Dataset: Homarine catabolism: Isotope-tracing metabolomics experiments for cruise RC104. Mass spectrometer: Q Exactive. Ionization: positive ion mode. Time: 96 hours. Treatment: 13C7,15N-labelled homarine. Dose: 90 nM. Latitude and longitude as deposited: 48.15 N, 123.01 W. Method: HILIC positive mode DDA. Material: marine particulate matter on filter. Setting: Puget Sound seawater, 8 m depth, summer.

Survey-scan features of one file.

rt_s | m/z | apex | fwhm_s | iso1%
123 | 539.246 | 2.0e4 | 22 | -
123 | 275.232 | 1.9e4 | 10 | -
123 | 288.180 | 1.6e4 | 45 | -
124 | 226.128 | 3.4e4 | 16 | -
124 | 394.170 | 3.1e4 | 20 | -
124 | 176.070 | 2.5e4 | 26 | -
124 | 179.162 | 1.7e4 | 33 | -
124 | 134.096 | 1.3e4 | 17 | -
126 | 230.175 | 4.7e4 | 13 | -
126 | 191.091 | 3.8e4 | 14 | -
126 | 264.144 | 3.4e4 | 39 | -
126 | 221.117 | 2.8e4 | 47 | -
126 | 193.133 | 1.4e4 | 6 | -
127 | 152.128 | 8.0e4 | 14 | -
127 | 135.101 | 4.9e4 | 17 | -
127 | 453.343 | 4.1e4 | 23 | -
127 | 248.185 | 1.8e4 | 16 | -
127 | 140.107 | 1.4e4 | 17 | -
127 | 363.179 | 1.2e4 | 10 | -
128 | 340.259 | 6.0e4 | 19 | -
128 | 534.290 | 5.4e4 | 32 | -
128 | 109.076 | 4.8e4 | 24 | -
128 | 373.244 | 3.5e4 | 26 | -
128 | 173.128 | 3.4e4 | 16 | -
128 | 508.238 | 2.4e4 | 11 | -
128 | 207.104 | 1.8e4 | 9 | -
128 | 310.185 | 1.6e4 | 20 | -
128 | 214.180 | 1.4e4 | 19 | -
130 | 348.274 | 5.9e4 | 11 | -
130 | 332.217 | 4.7e4 | 24 | -
130 | 324.165 | 3.0e4 | 17 | -
130 | 426.186 | 2.6e4 | 11 | -
130 | 318.181 | 2.6e4 | 19 | -
130 | 160.133 | 2.2e4 | 14 | -
130 | 336.191 | 2.0e4 | 24 | -
130 | 281.098 | 1.6e4 | 11 | -
130 | 267.195 | 1.6e4 | 7 | -
130 | 126.091 | 1.6e4 | 23 | -
130 | 290.268 | 1.4e4 | 14 | -
130 | 277.128 | 1.4e4 | 14 | -
130 | 100.040 | 1.4e4 | 22 | -
130 | 112.076 | 1.3e4 | 11 | -
130 | 102.128 | 1.3e4 | 14 | -
131 | 302.207 | 7.3e4 | 26 | -
131 | 414.284 | 7.2e4 | 17 | 24
131 | 246.206 | 3.8e4 | 19 | -
131 | 200.128 | 3.4e4 | 38 | -
131 | 368.191 | 3.4e4 | 16 | -
131 | 289.128 | 3.0e4 | 14 | -
131 | 282.154 | 3.0e4 | 45 | -
131 | 247.169 | 2.7e4 | 13 | -
131 | 323.183 | 2.1e4 | 34 | -
131 | 432.204 | 2.0e4 | 11 | -
131 | 290.196 | 1.9e4 | 14 | -
131 | 82.053 | 1.6e4 | 18 | -
131 | 315.264 | 1.5e4 | 14 | -
131 | 128.953 | 1.5e4 | 16 | -
131 | 81.070 | 1.4e4 | 11 | -
131 | 234.185 | 1.3e4 | 13 | -
131 | 306.154 | 1.2e4 | 10 | -
133 | 249.126 | 6.0e4 | 17 | -
133 | 356.191 | 5.0e4 | 13 | -
133 | 391.208 | 2.7e4 | 19 | -
133 | 180.044 | 1.4e4 | 22 | -
133 | 392.121 | 1.4e4 | 9 | -
133 | 243.206 | 1.3e4 | 20 | -
134 | 403.254 | 2.3e4 | 21 | -
134 | 89.108 | 1.5e4 | 6 | -
136 | 193.122 | 6.7e4 | 17 | -
136 | 283.138 | 4.5e4 | 11 | -
136 | 165.102 | 3.2e4 | 24 | -
136 | 101.079 | 2.3e4 | 30 | -
136 | 317.149 | 2.3e4 | 10 | -
136 | 178.097 | 2.1e4 | 17 | -
136 | 436.217 | 2.0e4 | 16 | -
136 | 125.038 | 1.5e4 | 7 | -
137 | 321.166 | 7.1e4 | 8 | -
137 | 216.159 | 6.0e4 | 10 | -
137 | 129.102 | 5.3e4 | 18 | -
137 | 198.149 | 5.2e4 | 8 | -
137 | 352.248 | 4.6e4 | 10 | -
137 | 450.215 | 4.6e4 | 10 | -
137 | 329.149 | 4.4e4 | 9 | -
137 | 292.175 | 4.0e4 | 15 | -
137 | 644.294 | 2.6e4 | 15 | -
137 | 261.217 | 2.1e4 | 6 | -
137 | 393.212 | 2.0e4 | 13 | -
137 | 259.169 | 2.0e4 | 10 | -
137 | 286.212 | 1.5e4 | 19 | -
137 | 124.041 | 1.4e4 | 11 | -
137 | 213.146 | 1.3e4 | 9 | -
139 | 100.112 | 4.6e4 | 15 | -
139 | 294.206 | 2.8e4 | 11 | -
139 | 324.228 | 1.8e4 | 6 | -
139 | 342.212 | 1.7e4 | 11 | -
139 | 101.083 | 1.4e4 | 17 | -
140 | 257.113 | 2.6e4 | 23 | -
140 | 442.243 | 1.5e4 | 23 | -
140 | 192.076 | 1.4e4 | 10 | -
140 | 340.267 | 1.3e4 | 13 | -
141 | 93.070 | 7.0e4 | 8 | -
141 | 157.086 | 6.0e4 | 7 | -
141 | 398.201 | 5.6e4 | 8 | -
141 | 335.133 | 5.1e4 | 7 | -
141 | 382.170 | 4.5e4 | 10 | -
141 | 304.165 | 2.5e4 | 6 | -
141 | 481.173 | 2.0e4 | 5 | -
141 | 316.196 | 1.9e4 | 14 | -
142 | 516.210 | 7.9e4 | 8 | -
142 | 318.202 | 6.9e4 | 10 | -
142 | 205.122 | 5.9e4 | 5 | -
142 | 288.191 | 5.7e4 | 12 | -
142 | 285.130 | 5.5e4 | 4 | -
142 | 330.190 | 5.5e4 | 21 | -
142 | 430.265 | 4.7e4 | 7 | -
142 | 225.148 | 4.5e4 | 4 | -
142 | 149.096 | 3.9e4 | 52 | -
142 | 432.222 | 3.7e4 | 10 | -
142 | 138.091 | 3.6e4 | 20 | -
142 | 344.254 | 3.5e4 | 4 | -
142 | 362.253 | 3.5e4 | 5 | -
142 | 124.076 | 3.2e4 | 21 | -
142 | 207.101 | 2.8e4 | 20 | -
142 | 258.169 | 2.7e4 | 6 | -
142 | 177.091 | 2.5e4 | 15 | -
142 | 266.123 | 1.9e4 | 7 | -
142 | 196.096 | 1.7e4 | 13 | -
143 | 169.086 | 8.2e4 | 4 | -
143 | 211.144 | 8.0e4 | 6 | -
143 | 166.086 | 8.0e4 | 6 | -
143 | 281.149 | 7.9e4 | 6 | -
143 | 304.186 | 7.7e4 | 6 | -
143 | 345.213 | 7.5e4 | 4 | -
143 | 110.060 | 7.5e4 | 17 | -
143 | 358.222 | 7.3e4 | 25 | -
143 | 332.206 | 7.0e4 | 6 | -
143 | 360.237 | 6.8e4 | 7 | -
143 | 315.166 | 6.6e4 | 11 | -
143 | 132.102 | 6.5e4 | 7 | -
143 | 287.232 | 6.5e4 | 5 | -
143 | 400.232 | 6.2e4 | 50 | -
143 | 223.107 | 6.1e4 | 5 | -
143 | 215.139 | 5.8e4 | 3 | -
143 | 375.223 | 5.6e4 | 4 | -
143 | 334.222 | 5.3e4 | 4 | -
143 | 184.133 | 5.3e4 | 4 | -
143 | 263.138 | 5.2e4 | 10 | -
143 | 113.060 | 5.2e4 | 6 | -
143 | 416.227 | 5.2e4 | 8 | -
143 | 389.239 | 5.1e4 | 8 | -
143 | 300.191 | 5.0e4 | 7 | -
143 | 416.250 | 4.9e4 | 4 | -
143 | 172.097 | 4.9e4 | 17 | -
143 | 606.348 | 4.9e4 | 4 | -
143 | 570.363 | 4.8e4 | 7 | -
143 | 278.159 | 4.7e4 | 8 | -
143 | 446.260 | 4.7e4 | 6 | -
143 | 291.195 | 4.6e4 | 6 | -
143 | 263.148 | 4.6e4 | 4 | -
143 | 352.186 | 4.6e4 | 8 | -
143 | 141.091 | 4.5e4 | 6 | -
143 | 195.101 | 4.5e4 | 5 | -
143 | 117.070 | 4.4e4 | 57 | -
143 | 290.159 | 4.3e4 | 5 | -
143 | 376.232 | 4.3e4 | 6 | -
143 | 313.121 | 4.3e4 | 5 | -
143 | 211.096 | 4.2e4 | 8 | -
143 | 254.159 | 4.1e4 | 7 | -
143 | 121.065 | 4.1e4 | 7 | -
143 | 88.040 | 4.1e4 | 5 | -
143 | 346.185 | 4.0e4 | 8 | -
143 | 150.076 | 3.9e4 | 5 | -
143 | 295.153 | 3.9e4 | 7 | -
143 | 204.136 | 3.8e4 | 6 | -
143 | 149.071 | 3.7e4 | 17 | -
143 | 363.212 | 3.6e4 | 4 | -
143 | 402.233 | 3.6e4 | 11 | -
143 | 193.086 | 3.5e4 | 4 | -
143 | 354.175 | 3.5e4 | 6 | -
143 | 242.175 | 3.5e4 | 5 | -
143 | 352.159 | 3.4e4 | 5 | -
143 | 550.285 | 3.4e4 | 24 | -
143 | 460.276 | 3.2e4 | 10 | -
143 | 107.049 | 3.2e4 | 7 | -
143 | 396.186 | 3.2e4 | 17 | -
143 | 243.170 | 3.2e4 | 31 | -
143 | 243.134 | 3.2e4 | 5 | -
143 | 340.159 | 3.2e4 | 5 | -
143 | 136.076 | 3.1e4 | 14 | -
143 | 116.071 | 3.1e4 | 7 | -
143 | 212.128 | 3.1e4 | 11 | -
143 | 277.143 | 3.1e4 | 5 | -
143 | 578.316 | 3.1e4 | 11 | -
143 | 184.097 | 3.0e4 | 20 | -
143 | 418.243 | 3.0e4 | 5 | -
143 | 128.107 | 3.0e4 | 13 | -
143 | 595.306 | 3.0e4 | 4 | -
143 | 147.080 | 3.0e4 | 58 | -
143 | 372.201 | 2.9e4 | 8 | -
143 | 485.333 | 2.9e4 | 4 | -
143 | 180.102 | 2.9e4 | 10 | -
143 | 142.086 | 2.8e4 | 19 | -
143 | 430.279 | 2.8e4 | 31 | -
143 | 125.071 | 2.7e4 | 28 | -
143 | 198.112 | 2.7e4 | 8 | -
143 | 316.175 | 2.7e4 | 23 | -
143 | 260.149 | 2.7e4 | 11 | -
143 | 179.081 | 2.6e4 | 11 | -
143 | 388.232 | 2.6e4 | 6 | -
143 | 296.135 | 2.6e4 | 6 | -
143 | 272.233 | 2.6e4 | 13 | -
143 | 219.122 | 2.6e4 | 5 | -
143 | 167.070 | 2.5e4 | 14 | -
143 | 226.143 | 2.5e4 | 10 | -
143 | 152.107 | 2.5e4 | 8 | -
143 | 209.117 | 2.3e4 | 6 | -
143 | 220.118 | 2.3e4 | 7 | -
143 | 328.175 | 2.3e4 | 8 | -
143 | 308.170 | 2.2e4 | 14 | -
143 | 548.270 | 2.2e4 | 15 | -
143 | 96.081 | 2.2e4 | 47 | -
143 | 106.065 | 2.1e4 | 27 | -
143 | 176.047 | 2.1e4 | 27 | -
143 | 83.066 | 2.0e4 | 21 | -
143 | 115.087 | 2.0e4 | 11 | -
144 | 372.249 | 7.3e4 | 4 | -
144 | 312.201 | 7.3e4 | 7 | -
144 | 374.217 | 7.1e4 | 7 | -
144 | 127.075 | 6.5e4 | 6 | -
144 | 231.122 | 6.0e4 | 4 | -
144 | 274.164 | 5.9e4 | 7 | -
144 | 97.065 | 5.8e4 | 13 | -
144 | 246.133 | 5.7e4 | 6 | -
144 | 557.256 | 4.9e4 | 8 | -
144 | 186.112 | 4.9e4 | 15 | -
144 | 229.107 | 4.9e4 | 11 | -
144 | 289.179 | 4.8e4 | 6 | -
144 | 342.175 | 4.6e4 | 6 | -
144 | 156.102 | 4.5e4 | 8 | -
144 | 365.195 | 4.3e4 | 15 | -
144 | 107.070 | 4.2e4 | 7 | -
144 | 95.049 | 4.2e4 | 57 | -
144 | 314.160 | 4.1e4 | 7 | -
144 | 580.332 | 4.1e4 | 10 | -
144 | 137.060 | 4.0e4 | 7 | -
144 | 215.128 | 3.9e4 | 13 | -
144 | 292.138 | 3.8e4 | 18 | -
144 | 264.107 | 3.6e4 | 5 | -
144 | 218.138 | 3.5e4 | 10 | -
144 | 197.117 | 3.4e4 | 7 | -
144 | 227.139 | 3.4e4 | 8 | -
144 | 318.190 | 3.2e4 | 10 | -
144 | 444.258 | 3.2e4 | 10 | -
144 | 83.056 | 3.1e4 | 50 | -
144 | 103.087 | 3.1e4 | 25 | -
144 | 402.212 | 3.0e4 | 6 | -
144 | 182.117 | 2.9e4 | 41 | -
144 | 272.170 | 2.8e4 | 6 | -
144 | 214.143 | 2.8e4 | 5 | -
144 | 298.185 | 2.8e4 | 8 | -
144 | 288.144 | 2.7e4 | 17 | -
144 | 61.040 | 2.7e4 | 13 | -
144 | 452.248 | 2.7e4 | 13 | -
144 | 244.263 | 2.7e4 | 23 | -
144 | 127.087 | 2.6e4 | 11 | -
144 | 230.138 | 2.6e4 | 11 | -
144 | 144.102 | 2.5e4 | 13 | -
144 | 416.263 | 2.4e4 | 25 | -
144 | 182.081 | 2.4e4 | 5 | -
144 | 159.113 | 2.3e4 | 11 | -
144 | 242.138 | 2.3e4 | 10 | -
144 | 226.107 | 2.3e4 | 13 | -
144 | 228.123 | 2.3e4 | 7 | -
144 | 126.055 | 2.3e4 | 18 | -
144 | 244.008 | 2.2e4 | 20 | -
145 | 385.146 | 7.8e4 | 7 | -
145 | 395.191 | 6.7e4 | 8 | -
145 | 60.064 | 4.3e4 | 14 | -
145 | 180.044 | 3.5e4 | 42 | -
145 | 165.067 | 3.4e4 | 51 | -
145 | 154.086 | 3.0e4 | 15 | -
147 | 188.128 | 6.1e4 | 17 | -
147 | 83.066 | 2.8e4 | 48 | -
147 | 315.300 | 2.2e4 | 24 | -
147 | 359.218 | 1.7e4 | 20 | -
148 | 298.096 | 4.8e4 | 29 | -
148 | 233.186 | 3.9e4 | 13 | -
148 | 97.992 | 3.0e4 | 39 | -
148 | 125.038 | 2.8e4 | 32 | -
148 | 197.081 | 8.4e3 | 11 | -
150 | 111.055 | 3.9e4 | 31 | -
150 | 202.216 | 9.2e3 | 17 | -
151 | 94.546 | 1.5e4 | 24 | -
151 | 268.139 | 1.1e4 | 11 | -
151 | 83.049 | 8.7e3 | 7 | -
153 | 141.051 | 4.4e4 | 151 | -
153 | 282.119 | 2.8e4 | 41 | -
153 | 130.065 | 1.0e4 | 31 | -
153 | 224.200 | 1.0e4 | 28 | -
154 | 192.123 | 7.9e3 | 15 | -
154 | 124.044 | 7.9e3 | 7 | -
155 | 233.112 | 1.6e4 | 144 | -
155 | 157.097 | 1.0e4 | 40 | -
155 | 143.081 | 7.9e3 | 8 | -
155 | 82.865 | 7.8e3 | 25 | -
157 | 106.972 | 8.3e3 | 137 | -
158 | 97.048 | 3.8e4 | 28 | -
158 | 175.096 | 2.8e4 | 50 | -
158 | 210.133 | 2.7e4 | 45 | -
158 | 113.071 | 1.9e4 | 33 | -
158 | 536.165 | 9.2e3 | 8 | -
158 | 216.066 | 8.8e3 | 85 | -
158 | 226.107 | 8.3e3 | 10 | -
160 | 228.144 | 1.8e4 | 30 | -
160 | 117.066 | 8.6e3 | 11 | -
160 | 708.510 | 8.5e3 | 78 | -
160 | 371.326 | 8.0e3 | 10 | -
161 | 123.080 | 1.7e4 | 8 | -
162 | 84.058 | 5.1e4 | 14 | -
162 | 215.089 | 8.1e3 | 42 | -
164 | 89.071 | 2.8e4 | 30 | -
164 | 114.558 | 2.2e4 | 102 | -
165 | 194.092 | 3.9e4 | 38 | -
165 | 124.097 | 2.3e4 | 29 | -
165 | 99.100 | 9.9e3 | 24 | -
165 | 126.077 | 9.0e3 | 94 | -
165 | 83.050 | 8.7e3 | 16 | -
166 | 260.112 | 4.5e4 | 36 | -
166 | 177.066 | 1.8e4 | 40 | -
166 | 128.082 | 1.0e4 | 58 | -
166 | 225.159 | 8.8e3 | 30 | -
166 | 213.146 | 8.5e3 | 23 | -
168 | 89.108 | 2.4e4 | 154 | -
168 | 146.060 | 8.1e3 | 23 | -
169 | 98.043 | 7.8e3 | 26 | -
171 | 211.119 | 1.0e4 | 43 | -
171 | 436.341 | 9.3e3 | 145 | -
171 | 247.165 | 7.8e3 | 38 | -
172 | 124.059 | 1.8e4 | 30 | -
172 | 167.081 | 1.4e4 | 38 | -
174 | 83.056 | 1.7e4 | 9 | -
174 | 319.054 | 9.3e3 | 82 | -
174 | 131.090 | 7.7e3 | 35 | -
175 | 127.050 | 1.1e4 | 42 | -
176 | 123.941 | 7.9e3 | 68 | -
178 | 112.076 | 1.7e4 | 52 | -
180 | 84.058 | 4.5e4 | 16 | -
180 | 124.041 | 1.3e4 | 22 | -
180 | 114.055 | 9.7e3 | 35 | -
182 | 143.154 | 1.9e4 | 101 | -
182 | 244.154 | 9.5e3 | 39 | -
184 | 148.097 | 2.9e4 | 25 | -
184 | 211.155 | 1.8e4 | 35 | -
185 | 149.071 | 5.4e4 | 38 | -
185 | 84.081 | 8.9e3 | 50 | -
187 | 138.055 | 1.7e4 | 133 | -
188 | 123.080 | 1.3e4 | 7 | -
188 | 400.243 | 8.5e3 | 127 | -
190 | 190.050 | 9.4e3 | 156 | -
190 | 104.107 | 8.5e3 | 65 | -
191 | 225.121 | 1.6e4 | 28 | -
191 | 271.115 | 8.3e3 | 23 | -
196 | 121.089 | 7.7e3 | 38 | -
196 | 82.865 | 7.7e3 | 59 | -
197 | 279.137 | 1.8e4 | 58 | -
197 | 231.123 | 9.3e3 | 37 | -
199 | 101.071 | 1.1e4 | 61 | -
199 | 148.993 | 1.1e4 | 88 | -
199 | 184.071 | 9.4e3 | 23 | -
199 | 123.080 | 9.3e3 | 19 | -
199 | 245.095 | 8.0e3 | 29 | -
200 | 202.082 | 4.0e4 | 28 | -
203 | 84.058 | 4.0e4 | 21 | -
204 | 74.061 | 2.9e4 | 39 | -
204 | 140.082 | 2.4e4 | 22 | -
204 | 105.070 | 7.8e3 | 48 | -
206 | 160.097 | 1.6e4 | 57 | -
207 | 281.149 | 2.9e4 | 46 | -
207 | 342.175 | 9.1e3 | 35 | -
209 | 150.077 | 1.6e4 | 26 | -
209 | 123.080 | 8.6e3 | 39 | -
210 | 139.072 | 2.0e4 | 26 | -
210 | 134.081 | 1.8e4 | 25 | -
212 | 213.073 | 1.1e4 | 30 | -
212 | 171.099 | 8.4e3 | 30 | -
213 | 192.123 | 2.0e4 | 41 | -
213 | 234.153 | 9.7e3 | 61 | -
213 | 229.118 | 7.8e3 | 30 | -
215 | 253.128 | 2.4e4 | 26 | -
215 | 118.061 | 9.4e3 | 22 | -
215 | 135.080 | 8.5e3 | 36 | -
216 | 170.117 | 7.1e4 | 39 | -
216 | 153.066 | 8.4e3 | 78 | -
216 | 217.158 | 8.1e3 | 52 | -
217 | 142.122 | 3.0e4 | 39 | -
217 | 129.102 | 8.0e3 | 65 | -
219 | 270.154 | 3.5e4 | 35 | -
219 | 233.186 | 3.1e4 | 35 | -
219 | 78.956 | 1.5e4 | 144 | -
219 | 166.107 | 1.0e4 | 48 | -
